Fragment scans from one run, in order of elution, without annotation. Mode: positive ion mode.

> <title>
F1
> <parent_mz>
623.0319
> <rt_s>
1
idx        m/z        Intensität
1          287.9489   6
2          289.9419   5
3          329.9592   5
4          331.9516   11
5          351.9617   9
6          353.9541   5
7          393.9701   23
8          395.9682   5
9          413.9771   15
10         415.9733   14
11         455.9872   17
12         457.9829   6
13         475.9955   20
14         477.9892   38
15         540.0072   100
16         541.0087   12
17         558.0159   32
18         623.0331   86

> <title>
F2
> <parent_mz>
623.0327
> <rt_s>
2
idx        m/z        Intensität
1          287.9485   5
2          289.9432   6
3          291.9401   5
4          331.9518   13
5          333.9484   5
6          351.9591   10
7          373.9627   5
8          393.9702   22
9          413.9750   14
10         415.9739   11
11         455.9875   23
12         457.9844   8
13         475.9916   21
14         477.9896   42
15         540.0061   100
16         541.0068   12
17         558.0162   33
18         623.0330   93

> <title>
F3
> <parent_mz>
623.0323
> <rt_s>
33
idx        m/z        Intensität
1          287.9482   5
2          289.9420   7
3          311.9468   5
4          331.9522   14
5          333.9526   5
6          351.9617   9
7          353.9523   5
8          393.9695   24
9          413.9771   16
10         415.9709   14
11         455.9821   19
12         457.9793   7
13         475.9932   26
14         477.9874   41
15         540.0054   100
16         541.0083   12
17         558.0159   35
18         623.0324   92

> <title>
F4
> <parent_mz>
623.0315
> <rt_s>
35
idx        m/z        Intensität
1          289.9424   8
2          311.9461   5
3          329.9575   5
4          331.9521   11
5          351.9611   7
6          353.9554   6
7          393.9696   21
8          413.9767   15
9          415.9714   15
10         455.9851   24
11         457.9814   8
12         475.9929   19
13         477.9897   39
14         478.9842   5
15         540.0059   100
16         541.0096   9
17         558.0151   30
18         623.0328   82

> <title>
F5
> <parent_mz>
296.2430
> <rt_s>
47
idx        m/z        Intensität
1          110.0717   100
2          111.0750   11
3          129.1034   22
4          130.0497   19
5          156.0767   27
6          162.1066   7
7          166.0594   21
8          176.1160   16
9          183.1496   26
10         221.1387   36
11         231.1239   98
12         235.1219   18
13         238.1656   8
14         249.0994   12
15         249.1318   27
16         266.1625   10
17         267.1295   8
18         284.1321   20

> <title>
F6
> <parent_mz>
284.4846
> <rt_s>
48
idx        m/z        Intensität
1          110.0713   100
2          129.1025   6
3          152.0700   7
4          156.0763   63
5          162.1037   11
6          166.0606   12
7          169.0975   9
8          176.1172   7
9          185.1030   10
10         207.1233   20
11         211.1188   81
12         212.1227   7
13         217.1077   11
14         228.1455   35
15         231.1240   21
16         235.1190   65
17         236.1206   9
18         253.1287   20

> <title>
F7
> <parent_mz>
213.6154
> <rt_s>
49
idx        m/z        Intensität
1          95.0608    6
2          110.0711   100
3          111.0720   7
4          112.0882   6
5          112.1120   4
6          152.0722   4
7          156.0767   28
8          162.1028   8
9          169.0986   5
10         185.1024   7
11         207.1243   14
12         211.1189   26

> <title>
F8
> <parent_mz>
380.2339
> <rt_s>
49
idx        m/z        Intensität
1          110.0712   66
2          129.1015   48
3          156.0769   76
4          176.1191   13
5          183.1489   30
6          211.1443   9
7          212.1373   6
8          221.1405   10
9          231.1241   100
10         232.1227   10
11         235.1184   12
12         249.1326   8
13         254.1633   7
14         266.1608   19
15         284.1387   13
16         284.1682   17
17         330.1924   14
18         339.2432   11

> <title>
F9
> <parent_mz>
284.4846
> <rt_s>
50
idx        m/z        Intensität
1          110.0712   100
2          115.0863   6
3          129.1019   6
4          156.0764   69
5          162.1029   10
6          166.0616   9
7          169.1023   9
8          176.1184   5
9          185.1024   11
10         207.1226   20
11         211.1177   70
12         212.1217   9
13         217.1069   10
14         228.1446   33
15         231.1236   16
16         235.1176   52
17         236.1227   7
18         253.1290   22

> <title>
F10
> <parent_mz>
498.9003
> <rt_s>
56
idx        m/z        Intensität
1          158.9640   100
2          191.0763   11
3          226.9506   96
4          430.2021   9

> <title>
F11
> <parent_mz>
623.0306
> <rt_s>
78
idx        m/z        Intensität
1          289.9441   7
2          290.9280   5
3          291.9382   5
4          331.9524   15
5          351.9609   9
6          391.9791   5
7          393.9716   21
8          413.9750   14
9          415.9715   18
10         455.9862   22
11         457.9836   5
12         475.9931   21
13         477.9899   40
14         478.9917   5
15         540.0052   95
16         541.0069   12
17         558.0178   30
18         623.0321   100

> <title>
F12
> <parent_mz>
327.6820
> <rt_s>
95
idx        m/z        Intensität
1          110.0714   100
2          111.0740   5
3          129.1020   15
4          136.0769   4
5          156.0774   8
6          166.0609   4
7          187.0709   7
8          209.1027   13
9          213.1232   9
10         227.1132   80
11         228.1163   9
12         241.1194   6
13         298.1389   13
14         308.1729   5

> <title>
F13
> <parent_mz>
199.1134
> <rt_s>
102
idx        m/z        Intensität
1          110.0710   100
2          111.0739   10
3          141.0640   8
4          166.0632   9
5          178.1336   19
6          181.1068   8
7          197.0928   10

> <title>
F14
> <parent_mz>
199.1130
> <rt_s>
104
idx        m/z        Intensität
1          110.0711   100
2          111.0750   10
3          120.0832   10
4          129.1000   7
5          133.9907   6
6          138.0668   6
7          143.1171   9
8          154.0860   5
9          166.0573   7
10         169.1044   4
11         169.1333   4
12         178.1316   10
13         180.0802   5
14         181.1059   17
15         182.1136   8
16         185.0903   5
17         197.0904   7
18         197.1313   9

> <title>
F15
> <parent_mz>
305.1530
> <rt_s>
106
idx        m/z        Intensität
1          129.1015   4
2          136.0752   24
3          185.0919   10
4          201.1229   10
5          202.1229   5
6          203.1027   11
7          209.1025   12
8          227.1134   100
9          228.1147   13
10         244.1392   75
11         245.1417   10

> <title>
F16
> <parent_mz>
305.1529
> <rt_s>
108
idx        m/z        Intensität
1          115.0865   5
2          136.0752   25
3          138.0671   5
4          173.1287   11
5          185.0939   9
6          201.1255   5
7          203.1024   10
8          209.1029   13
9          227.1131   100
10         228.1157   13
11         244.1393   66
12         245.1436   8

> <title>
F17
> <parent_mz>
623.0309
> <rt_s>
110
idx        m/z        Intensität
1          289.9424   6
2          290.9269   5
3          331.9523   11
4          351.9599   9
5          353.9521   5
6          393.9700   22
7          395.9698   4
8          413.9747   15
9          415.9727   15
10         455.9856   17
11         457.9813   8
12         475.9935   23
13         477.9896   40
14         478.9861   5
15         540.0059   100
16         541.0089   11
17         558.0165   39
18         623.0322   93

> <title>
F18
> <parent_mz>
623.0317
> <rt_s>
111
idx        m/z        Intensität
1          269.9353   5
2          289.9429   5
3          331.9550   9
4          333.9510   4
5          351.9617   11
6          371.9683   4
7          393.9724   22
8          413.9770   12
9          415.9727   11
10         455.9881   18
11         457.9805   5
12         475.9937   16
13         477.9886   32
14         478.9865   5
15         540.0068   85
16         541.0087   13
17         558.0160   31
18         623.0315   100

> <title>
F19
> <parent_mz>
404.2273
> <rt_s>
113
idx        m/z        Intensität
1          110.0720   17
2          129.1031   7
3          130.0479   10
4          147.0757   35
5          175.1192   5
6          181.1370   5
7          186.0880   9
8          227.1034   22
9          231.1225   27
10         232.1281   6
11         244.1287   100
12         245.1338   9
13         266.1238   14
14         266.1599   20
15         294.1185   5
16         299.1676   7
17         323.1475   6
18         351.1396   9

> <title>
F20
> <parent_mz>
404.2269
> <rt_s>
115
idx        m/z        Intensität
1          110.0710   16
2          129.1014   5
3          130.0497   12
4          147.0760   48
5          155.0910   6
6          181.1314   5
7          186.0849   8
8          227.1029   25
9          231.1234   26
10         244.1278   100
11         245.1272   8
12         249.1317   9
13         266.1268   14
14         266.1605   15
15         299.1708   8
16         323.1470   6
17         351.1388   9
18         394.2188   7

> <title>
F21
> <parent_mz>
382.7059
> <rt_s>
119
idx        m/z        Intensität
1          110.0718   38
2          127.0866   13
3          129.1017   13
4          156.0789   23
5          166.0579   14
6          169.1343   13
7          173.0792   13
8          185.1064   15
9          187.1069   100
10         194.1272   18
11         199.1069   15
12         231.1219   17
13         254.1607   43
14         268.1256   15
15         283.1827   14
16         294.1529   16
17         311.1854   24
18         339.1734   23

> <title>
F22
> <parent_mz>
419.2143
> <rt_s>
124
idx        m/z        Intensität
1          127.0862   14
2          129.1018   7
3          155.0825   15
4          171.0756   20
5          187.1070   100
6          188.1084   8
7          197.1030   51
8          203.1086   6
9          214.1284   18
10         228.1334   13
11         240.1424   6
12         244.1254   12
13         268.1286   10
14         356.2007   8
15         357.1767   12
16         381.1736   7
17         384.1958   43
18         398.2026   8

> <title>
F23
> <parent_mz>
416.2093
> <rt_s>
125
idx        m/z        Intensität
1          127.0848   25
2          129.1035   38
3          155.0814   40
4          166.0474   16
5          169.0957   13
6          171.0762   20
7          187.1082   100
8          197.0990   40
9          200.1028   14
10         203.1072   25
11         214.1307   35
12         231.0966   16
13         240.1306   14
14         247.1121   30
15         260.1264   25
16         356.2002   14
17         384.1966   53
18         398.2036   22

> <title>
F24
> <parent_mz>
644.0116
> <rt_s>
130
idx        m/z        Intensität
1          158.0930   12
2          171.0742   16
3          175.1177   25
4          226.1526   15
5          244.1657   100
6          245.1657   14
7          263.1021   13
8          269.1206   12
9          300.1172   38
10         317.1436   19
11         330.1108   59
12         414.1913   15
13         457.2031   68
14         474.2311   14
15         488.2025   12
16         580.3043   49
17         581.3061   14
18         644.0117   12

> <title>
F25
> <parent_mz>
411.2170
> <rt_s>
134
idx        m/z        Intensität
1          127.0886   12
2          139.0891   6
3          147.0773   6
4          171.0804   7
5          187.1074   100
6          188.1092   5
7          211.1058   6
8          219.1335   8
9          228.1345   11
10         237.1314   6
11         245.1340   7
12         294.1569   8
13         311.1829   10
14         323.1784   5
15         340.2102   9
16         357.1763   7
17         368.2015   21
18         380.1993   5

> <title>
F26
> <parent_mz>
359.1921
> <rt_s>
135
idx        m/z        Intensität
1          112.0874   5
2          129.1031   16
3          136.0780   5
4          141.0998   9
5          143.1171   14
6          147.0766   5
7          147.1141   5
8          181.1011   4
9          183.1491   7
10         189.0862   100
11         190.0898   9
12         211.1217   4

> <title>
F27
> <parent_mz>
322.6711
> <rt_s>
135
idx        m/z        Intensität
1          115.0849   9
2          116.0720   21
3          141.0663   10
4          143.0825   45
5          143.1175   100
6          144.1204   10
7          158.0924   33
8          159.0778   26
9          171.0766   43
10         173.1291   30
11         175.1184   94
12         176.1193   12
13         187.0696   27
14         227.1056   16
15         269.1228   19
16         287.1356   8
17         300.1168   22
18         304.1570   23

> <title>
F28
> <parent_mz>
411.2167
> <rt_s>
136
idx        m/z        Intensität
1          127.0865   20
2          155.0807   20
3          171.0733   6
4          187.1075   100
5          188.1077   10
6          195.1062   6
7          212.1432   6
8          219.1357   7
9          228.1347   29
10         233.1317   9
11         244.1285   15
12         249.1317   5
13         268.1266   8
14         283.1838   7
15         311.1828   24
16         340.2088   16
17         368.2034   23
18         369.2012   9

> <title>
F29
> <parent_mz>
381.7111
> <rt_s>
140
idx        m/z        Intensität
1          101.0710   7
2          119.0479   8
3          129.1020   29
4          136.0753   100
5          137.0789   14
6          147.0410   9
7          181.0973   22
8          215.1379   37
9          216.1423   7
10         239.1126   11
11         239.1492   28
12         240.1026   7
13         240.1319   25
14         257.1244   6
15         292.1248   7
16         343.2320   7
17         351.1656   5
18         379.2057   11

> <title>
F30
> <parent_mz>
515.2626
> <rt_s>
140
idx        m/z        Intensität
1          110.0714   58
2          129.1030   45
3          147.1125   12
4          186.1213   8
5          187.1079   8
6          217.1350   22
7          226.1572   12
8          231.1250   8
9          244.1646   100
10         245.1648   9
11         248.1488   8
12         266.1605   24
13         267.1714   8
14         285.1924   8
15         377.1901   10
16         478.2415   9
17         488.2896   9
18         515.2636   16

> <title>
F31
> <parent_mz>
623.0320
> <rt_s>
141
idx        m/z        Intensität
1          289.9409   6
2          290.9229   6
3          331.9537   10
4          351.9590   11
5          352.9424   5
6          393.9691   21
7          395.9740   5
8          413.9774   12
9          415.9732   12
10         455.9872   21
11         457.9836   8
12         475.9936   19
13         477.9885   37
14         540.0054   100
15         541.0046   11
16         558.0140   34
17         559.0202   6
18         623.0335   96

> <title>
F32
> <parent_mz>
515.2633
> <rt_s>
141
idx        m/z        Intensität
1          110.0702   51
2          129.1033   18
3          147.1131   10
4          155.0838   8
5          217.1313   14
6          226.1558   19
7          231.1239   5
8          244.1649   100
9          245.1679   10
10         248.1494   9
11         266.1612   21
12         277.0786   6
13         377.1926   9
14         395.2060   6
15         396.2038   5
16         433.1729   6
17         483.2650   12
18         515.2620   14

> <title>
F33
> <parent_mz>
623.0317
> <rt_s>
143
idx        m/z        Intensität
1          125.9905   5
2          291.9381   7
3          331.9522   11
4          351.9607   7
5          352.9453   5
6          353.9548   6
7          373.9588   5
8          393.9684   21
9          413.9783   17
10         415.9744   16
11         455.9897   17
12         457.9803   7
13         475.9925   18
14         477.9897   41
15         540.0059   98
16         541.0031   11
17         558.0185   35
18         623.0319   100

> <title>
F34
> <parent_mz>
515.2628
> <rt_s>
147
idx        m/z        Intensität
1          110.0718   66
2          129.1016   19
3          130.0882   7
4          147.1134   17
5          217.1331   22
6          226.1561   23
7          240.1341   8
8          244.1301   10
9          244.1647   100
10         245.1264   11
11         245.1694   14
12         248.1482   12
13         266.1611   20
14         377.1906   13
15         379.6858   8
16         483.2663   6
17         488.2850   9
18         515.2654   23

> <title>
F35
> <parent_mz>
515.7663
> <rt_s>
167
idx        m/z        Intensität
1          110.0699   11
2          113.0717   16
3          141.0663   22
4          224.1016   15
5          239.0432   12
6          241.0806   18
7          242.1130   11
8          244.1303   10
9          244.1636   53
10         252.0965   40
11         259.0901   44
12         266.1595   12
13         270.1086   100
14         271.1108   10
15         277.1006   13
16         368.0853   23
17         417.1622   55
18         418.1672   15

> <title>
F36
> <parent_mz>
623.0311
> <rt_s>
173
idx        m/z        Intensität
1          274.9345   5
2          289.9415   6
3          329.9561   5
4          331.9524   15
5          351.9601   7
6          353.9538   7
7          391.9733   4
8          393.9708   25
9          413.9799   13
10         415.9707   15
11         455.9859   20
12         457.9809   7
13         475.9945   28
14         477.9884   49
15         540.0065   100
16         541.0067   14
17         558.0177   32
18         623.0321   94

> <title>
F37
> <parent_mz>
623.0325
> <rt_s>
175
idx        m/z        Intensität
1          269.9394   5
2          287.9470   6
3          289.9409   5
4          290.9278   4
5          331.9521   12
6          351.9584   9
7          353.9496   4
8          393.9687   21
9          413.9749   14
10         415.9712   14
11         455.9873   22
12         457.9845   5
13         475.9937   21
14         477.9888   35
15         540.0046   93
16         541.0075   9
17         558.0156   33
18         623.0316   100

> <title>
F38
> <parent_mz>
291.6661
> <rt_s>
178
idx        m/z        Intensität
1          129.1025   7
2          136.0754   11
3          181.0966   100
4          182.1001   14
5          215.1384   9
6          240.1345   7
7          245.0942   6
8          247.1052   7

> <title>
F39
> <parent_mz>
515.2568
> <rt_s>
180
idx        m/z        Intensität
1          110.0709   12
2          127.0871   13
3          129.1032   12
4          141.0631   8
5          155.0802   11
6          186.1235   20
7          205.0812   13
8          211.1454   19
9          244.1303   10
10         244.1672   32
11         267.0763   10
12         270.1080   14
13         270.1931   99
14         271.1954   12
15         284.1559   6
16         302.1353   100
17         303.1338   12
18         513.2772   7

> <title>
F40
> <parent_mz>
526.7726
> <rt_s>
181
idx        m/z        Intensität
1          110.0700   25
2          129.1022   5
3          178.1337   6
4          203.1026   100
5          204.1044   13
6          223.1558   27
7          224.1596   5
8          240.1372   4
9          244.1671   7
10         251.1488   20
11         257.1582   5
12         341.2168   18
13         361.1955   11
14         379.2086   6
15         526.7719   5

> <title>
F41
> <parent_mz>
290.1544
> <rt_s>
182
idx        m/z        Intensität
1          125.0703   8
2          129.1033   16
3          136.0758   24
4          181.0971   100
5          182.0985   13
6          240.1369   5
7          247.1048   5

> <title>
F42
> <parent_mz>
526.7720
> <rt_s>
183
idx        m/z        Intensität
1          110.0701   26
2          129.1034   9
3          178.1323   6
4          203.1022   100
5          204.1042   12
6          223.1549   49
7          239.1518   4
8          240.1375   13
9          244.1682   6
10         251.1485   10
11         341.2210   8
12         342.2191   6
13         361.1955   12
14         367.2012   4
15         379.2068   8
16         386.1912   4
17         484.2030   4

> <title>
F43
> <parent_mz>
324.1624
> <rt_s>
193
idx        m/z        Intensität
1          120.0774   6
2          166.0941   4
3          175.1137   4
4          183.1474   6
5          200.1513   9
6          213.0867   8
7          214.0866   4
8          227.1135   6
9          229.1559   5
10         231.1251   8
11         232.1310   4
12         244.1392   6
13         254.1161   5
14         255.1095   7
15         271.1498   8
16         272.1337   100
17         273.1391   12

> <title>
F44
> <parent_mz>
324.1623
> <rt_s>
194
idx        m/z        Intensität
1          110.0717   4
2          112.0870   5
3          183.1487   9
4          200.1529   6
5          213.0853   9
6          229.1553   12
7          231.1264   5
8          255.1094   6
9          272.1348   100
10         273.1352   12

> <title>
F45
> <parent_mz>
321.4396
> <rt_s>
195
idx        m/z        Intensität
1          110.0720   12
2          112.0864   4
3          129.1019   6
4          183.1470   11
5          185.1012   5
6          200.1481   13
7          213.0845   7
8          227.1055   5
9          229.1506   5
10         231.1220   15
11         245.1442   5
12         255.1044   6
13         271.1484   6
14         272.1346   100

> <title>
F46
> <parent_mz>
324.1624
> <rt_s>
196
idx        m/z        Intensität
1          183.1472   6
2          200.1500   7
3          213.0872   8
4          229.1547   9
5          231.1219   4
6          255.1084   5
7          271.1511   6
8          272.1353   100
9          273.1375   12

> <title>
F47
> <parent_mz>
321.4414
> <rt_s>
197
idx        m/z        Intensität
1          183.1218   4
2          183.1488   6
3          200.1518   5
4          213.0871   9
5          227.1103   5
6          229.1528   10
7          231.1240   6
8          254.1248   5
9          255.1099   7
10         271.1502   5
11         272.1348   100

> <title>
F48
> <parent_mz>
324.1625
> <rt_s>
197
idx        m/z        Intensität
1          183.1247   4
2          183.1486   5
3          200.1504   8
4          213.0871   8
5          229.1546   8
6          255.1094   5
7          271.1514   6
8          272.1349   100
9          273.1379   13

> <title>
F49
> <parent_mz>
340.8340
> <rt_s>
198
idx        m/z        Intensität
1          110.0707   67
2          120.0795   32
3          127.0860   56
4          132.0815   32
5          147.0773   16
6          155.0822   100
7          175.1188   49
8          177.1010   26
9          183.1480   30
10         227.1101   27
11         231.1577   21
12         240.1679   16
13         244.1272   31
14         244.1629   25
15         266.1230   36
16         269.1242   15
17         305.1360   23
18         323.1444   57

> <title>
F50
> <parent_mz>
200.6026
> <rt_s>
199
idx        m/z        Intensität
1          103.0527   12
2          110.0709   100
3          120.0805   69
4          121.0841   6
5          130.0654   5
6          162.1008   15
7          166.0591   5

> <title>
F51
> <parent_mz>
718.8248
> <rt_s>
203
idx        m/z        Intensität
1          127.0869   22
2          129.0672   18
3          171.0748   20
4          244.1280   77
5          300.1160   48
6          414.1962   42
7          415.1483   60
8          428.1697   25
9          462.2177   21
10         511.2469   50
11         628.2713   25
12         646.2949   19
13         654.7902   100
14         655.2982   65
15         681.3227   28
16         716.3710   38
17         717.3176   19
18         718.8236   50

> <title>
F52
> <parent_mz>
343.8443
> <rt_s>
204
idx        m/z        Intensität
1          110.0711   100
2          120.0811   19
3          127.0857   30
4          129.1013   31
5          130.0855   12
6          147.1127   29
7          155.0818   50
8          156.0821   11
9          175.1185   11
10         217.1335   26
11         226.1243   10
12         226.1534   16
13         240.1270   18
14         244.1653   66
15         245.1678   9
16         266.1592   23
17         288.1511   10
18         341.1808   20

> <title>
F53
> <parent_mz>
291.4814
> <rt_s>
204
idx        m/z        Intensität
1          104.0525   11
2          110.0709   90
3          120.0821   10
4          129.1011   48
5          143.0800   20
6          156.0780   13
7          157.1063   8
8          176.1180   10
9          181.1060   12
10         187.0689   7
11         191.0825   8
12         195.1124   12
13         209.1023   18
14         227.1133   100
15         228.1154   12
16         240.1340   10
17         245.1391   9
18         251.1480   10

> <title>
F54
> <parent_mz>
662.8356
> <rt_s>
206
idx        m/z        Intensität
1          129.1004   8
2          145.0976   9
3          171.0772   9
4          175.1225   8
5          188.1065   8
6          244.1286   61
7          245.1318   9
8          327.1752   23
9          399.1933   10
10         414.1925   30
11         415.1982   9
12         416.2227   8
13         622.0281   95
14         626.2911   9
15         660.3019   9
16         660.8307   8
17         661.3310   8
18         662.8348   100

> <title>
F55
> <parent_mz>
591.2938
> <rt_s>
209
idx        m/z        Intensität
1          110.0712   27
2          157.0969   11
3          185.0917   22
4          223.1540   47
5          224.1578   6
6          235.0920   26
7          251.1493   26
8          314.1324   9
9          332.1439   100
10         333.1472   15
11         361.1944   14
12         379.2066   10
13         411.7258   6
14         424.7155   15
15         425.2193   8
16         425.7230   6
17         501.2300   6
18         591.2934   31

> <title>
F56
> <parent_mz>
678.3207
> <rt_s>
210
idx        m/z        Intensität
1          120.0802   2
2          158.0928   3
3          171.0767   7
4          175.1186   13
5          177.1023   5
6          205.0944   2
7          244.1298   4
8          272.1224   2
9          287.1357   2
10         300.1176   8
11         317.1429   4
12         344.1562   4
13         414.1981   4
14         440.1769   2
15         457.2030   28
16         458.2051   6
17         474.2299   7
18         678.3191   100

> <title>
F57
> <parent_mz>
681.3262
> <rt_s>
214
idx        m/z        Intensität
1          171.0751   30
2          177.1013   46
3          187.1071   46
4          205.0921   27
5          214.1278   25
6          242.1133   44
7          357.1763   25
8          386.2020   19
9          416.1955   100
10         416.6948   36
11         446.2032   31
12         454.2288   44
13         455.2270   20
14         497.2237   37
15         578.2519   22
16         590.2782   43
17         641.3046   20
18         681.3297   46

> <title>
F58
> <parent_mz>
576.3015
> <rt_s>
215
idx        m/z        Intensität
1          110.0713   6
2          155.0918   8
3          217.1178   47
4          218.1201   5
5          235.1185   16
6          249.0981   5
7          259.1352   5
8          266.1240   21
9          314.1703   100
10         315.1694   18
11         363.1766   26
12         405.7227   8
13         419.7191   12
14         420.2199   6
15         500.2347   9
16         573.3138   13
17         574.3168   4
18         576.3013   13

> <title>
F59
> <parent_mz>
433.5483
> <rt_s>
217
idx        m/z        Intensität
1          110.0708   18
2          183.1488   21
3          217.1173   75
4          221.1029   26
5          278.1412   17
6          285.1007   39
7          296.1590   23
8          310.1416   44
9          314.1700   25
10         324.1392   23
11         332.6527   37
12         349.1621   18
13         356.1692   18
14         363.1766   23
15         374.1714   25
16         388.1685   100
17         388.6697   39
18         413.1592   40

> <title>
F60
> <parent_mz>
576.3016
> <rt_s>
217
idx        m/z        Intensität
1          110.0703   7
2          155.0912   7
3          183.1481   6
4          217.1177   47
5          235.1183   14
6          244.1283   6
7          249.0980   6
8          266.1246   21
9          314.1699   100
10         315.1696   14
11         357.1754   5
12         363.1773   24
13         405.7208   6
14         419.7187   8
15         420.2211   5
16         500.2352   8
17         573.3150   12
18         576.2999   9

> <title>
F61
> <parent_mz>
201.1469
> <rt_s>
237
idx        m/z        Intensität
1          103.0538   4
2          112.0856   29
3          116.0710   8
4          120.0826   13
5          130.0987   7
6          143.0834   5
7          150.1233   5
8          157.1084   12
9          158.0921   13
10         166.1221   7
11         175.1191   100
12         176.1181   12
13         183.1480   7
14         185.1051   17
15         194.1146   18

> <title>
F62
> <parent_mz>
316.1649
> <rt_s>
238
idx        m/z        Intensität
1          112.0863   7
2          129.1016   4
3          157.1082   5
4          159.1122   15
5          173.1275   15
6          183.1232   7
7          183.1484   4
8          195.0757   4
9          200.1501   13
10         213.0866   12
11         227.1119   8
12         229.1542   9
13         255.1078   8
14         259.1557   7
15         272.1342   100
16         273.1369   12
17         276.1816   4
18         304.1759   8

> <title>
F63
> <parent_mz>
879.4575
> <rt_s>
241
idx        m/z        Intensität
1          155.0810   6
2          183.1490   5
3          187.1068   6
4          256.1277   5
5          268.1295   5
6          325.1489   6
7          341.2180   4
8          357.1761   13
9          454.2287   100
10         455.2325   20
11         505.2767   5
12         511.2509   50
13         512.2537   13
14         523.2874   11
15         693.3560   8
16         721.3887   13
17         722.3915   5
18         879.4579   86

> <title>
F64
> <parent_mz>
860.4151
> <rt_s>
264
idx        m/z        Intensität
1          171.0758   9
2          188.1028   8
3          203.1023   25
4          256.1650   6
5          260.1225   6
6          284.1590   8
7          373.1704   100
8          374.1731   18
9          375.1678   8
10         460.2546   11
11         488.2489   11
12         656.3245   23
13         657.3274   7
14         860.4144   15

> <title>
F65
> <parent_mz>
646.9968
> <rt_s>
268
idx        m/z        Intensität
1          120.0807   13
2          183.1482   11
3          195.1120   12
4          211.1436   12
5          226.1181   14
6          227.1384   14
7          244.1285   11
8          266.1228   11
9          302.1701   15
10         323.1719   13
11         331.1607   20
12         343.1958   20
13         428.2137   50
14         429.2171   16
15         447.2236   100
16         448.2260   27
17         644.3306   11
18         645.3420   9

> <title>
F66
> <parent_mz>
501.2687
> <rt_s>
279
idx        m/z        Intensität
1          127.0861   13
2          136.0750   50
3          155.0815   29
4          169.1333   34
5          181.0970   18
6          183.1488   11
7          197.1280   33
8          213.0864   9
9          215.1385   83
10         216.1407   9
11         226.1171   12
12         229.1539   100
13         230.1134   27
14         249.1588   15
15         254.1489   9
16         272.1592   21
17         292.1280   29
18         421.1703   13

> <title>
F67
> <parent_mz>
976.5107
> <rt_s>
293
idx        m/z        Intensität
1          211.1432   5
2          213.1220   6
3          217.1337   9
4          229.1532   6
5          245.1267   10
6          263.1376   9
7          316.1873   10
8          326.2092   7
9          337.2212   10
10         360.1898   7
11         365.2160   16
12         470.2601   100
13         471.2623   26
14         472.2671   5
15         650.2784   8
16         714.3821   31
17         715.3845   14
18         976.5150   26

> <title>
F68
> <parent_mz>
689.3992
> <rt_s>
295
idx        m/z        Intensität
1          197.1278   6
2          199.1069   7
3          211.1424   6
4          212.1019   8
5          213.1233   28
6          217.0827   7
7          229.1539   100
8          230.1131   8
9          230.1581   13
10         244.1300   13
11         245.1154   9
12         280.1643   9
13         393.2498   6
14         440.2520   10
15         685.3666   13
16         686.3699   82
17         687.3724   29
18         689.4019   7

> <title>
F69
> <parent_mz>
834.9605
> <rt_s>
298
idx        m/z        Intensität
1          197.1288   22
2          211.1450   19
3          215.1378   29
4          229.1554   100
5          230.1148   35
6          244.1281   43
7          292.1281   49
8          326.2072   21
9          344.1804   24
10         377.1811   67
11         378.1841   26
12         421.1732   21
13         428.2117   25
14         430.2059   24
15         440.2513   24
16         473.2697   22
17         790.4094   25
18         832.4421   25

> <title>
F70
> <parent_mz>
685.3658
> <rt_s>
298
idx        m/z        Intensität
1          155.0806   11
2          169.1333   22
3          183.1485   14
4          197.1286   14
5          211.1449   11
6          212.1032   14
7          213.1245   14
8          215.1383   9
9          217.0814   11
10         229.1536   100
11         244.1312   9
12         293.1255   9
13         338.1334   12
14         409.2065   9
15         437.2006   10
16         534.2223   11
17         572.2808   8
18         685.3674   60

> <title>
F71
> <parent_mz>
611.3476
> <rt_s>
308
idx        m/z        Intensität
1          169.1339   6
2          197.1277   14
3          229.1532   5
4          245.1126   100
5          246.1159   11
6          296.1960   17
7          342.1799   10
8          355.1605   5
9          395.2643   9
10         427.2684   4
11         455.2634   9
12         492.3185   5
13         583.3225   17
14         584.3250   6

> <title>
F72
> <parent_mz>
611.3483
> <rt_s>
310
idx        m/z        Intensität
1          171.1480   11
2          197.1285   17
3          199.1444   25
4          215.1380   7
5          227.1013   15
6          229.1549   29
7          244.1298   8
8          245.1127   100
9          246.1161   8
10         247.1098   13
11         296.1969   17
12         342.1783   18
13         344.1830   19
14         401.1831   16
15         455.2643   12
16         492.3169   7
17         583.3227   25
18         584.3286   9

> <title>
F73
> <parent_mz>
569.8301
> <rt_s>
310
idx        m/z        Intensität
1          120.0793   19
2          171.1475   36
3          185.1630   25
4          199.1061   36
5          199.1436   21
6          213.1575   30
7          227.1026   49
8          229.1546   54
9          243.1363   19
10         244.1272   18
11         245.1147   100
12         342.1792   30
13         344.1823   18
14         358.1980   42
15         455.2621   35
16         456.2661   23
17         472.2918   18
18         555.3292   20

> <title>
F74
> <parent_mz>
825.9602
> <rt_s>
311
idx        m/z        Intensität
1          227.1025   20
2          230.1127   13
3          296.1971   12
4          331.1606   14
5          344.1808   100
6          345.1837   19
7          395.2652   11
8          472.2404   7
9          496.3122   7
10         583.3241   35
11         584.3254   12
12         608.3405   7
13         626.3517   17
14         627.3536   6
15         707.4084   26
16         708.4080   12
17         725.4190   65
18         726.4219   24

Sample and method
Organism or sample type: Staphylococcus aureus
Mass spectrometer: maXis
Study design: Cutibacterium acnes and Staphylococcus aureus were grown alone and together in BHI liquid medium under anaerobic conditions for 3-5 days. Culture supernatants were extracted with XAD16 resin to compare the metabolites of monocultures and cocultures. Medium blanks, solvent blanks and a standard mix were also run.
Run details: medium: BHI liquid medium; setting: anaerobic culture; material: culture supernatant XAD16 extract; strain: JE2; method: C18 reversed phase, ESI positive, maXis Q-TOF; treatment: monoculture
Dataset: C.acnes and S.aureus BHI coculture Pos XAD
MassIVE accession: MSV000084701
